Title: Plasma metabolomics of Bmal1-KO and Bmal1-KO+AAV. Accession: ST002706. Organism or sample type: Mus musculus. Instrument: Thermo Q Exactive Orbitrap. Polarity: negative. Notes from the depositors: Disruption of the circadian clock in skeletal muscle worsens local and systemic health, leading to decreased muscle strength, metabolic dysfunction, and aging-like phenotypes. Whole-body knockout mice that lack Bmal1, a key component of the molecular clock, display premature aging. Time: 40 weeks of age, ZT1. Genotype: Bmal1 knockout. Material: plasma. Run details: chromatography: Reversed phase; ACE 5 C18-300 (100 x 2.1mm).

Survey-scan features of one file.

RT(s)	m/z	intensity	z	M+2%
76	251.064	1.7e5	-	-
76	300.120	1.7e5	-	-
76	168.030	1.6e5	-	-
76	159.113	1.1e5	-	-
76	219.044	1.0e5	-	-
76	173.056	8.5e5	-	-
76	227.031	4.7e5	-	-
76	315.117	4.3e5	-	-
76	245.023	2.5e5	-	-
76	96.969	1.8e5	-	-
76	277.049	1.3e5	-	-
76	241.980	1.2e5	-	-
77	369.005	3.7e5	-	-
77	225.085	2.6e5	-	-
77	261.061	1.4e5	-	-
77	208.028	1.4e5	-	-
77	258.095	2.7e5	-	-
77	331.091	2.0e5	-	-
77	74.024	8.2e5	-	-
77	218.015	3.1e5	-	-
77	158.045	2.0e5	-	-
77	125.001	7.6e5	-	-
77	239.028	1.7e5	-	-
77	221.012	3.2e5	-	-
77	244.022	2.6e5	-	-
78	149.009	3.6e5	-	-
78	105.019	1.6e5	-	-
78	289.067	1.5e5	-	-
78	188.045	5.9e5	-	-
78	135.030	1.9e5	-	-
78	263.008	3.3e5	-	-
78	425.031	1.9e5	-	-
78	126.998	2.6e5	-	-
78	235.038	1.9e5	-	-
79	219.009	3.0e5	-	-
79	208.973	2.0e5	-	-
79	71.013	4.6e5	-	-
79	247.030	1.6e5	-	-
79	88.952	6.1e5	-	-
79	203.014	5.8e5	-	-
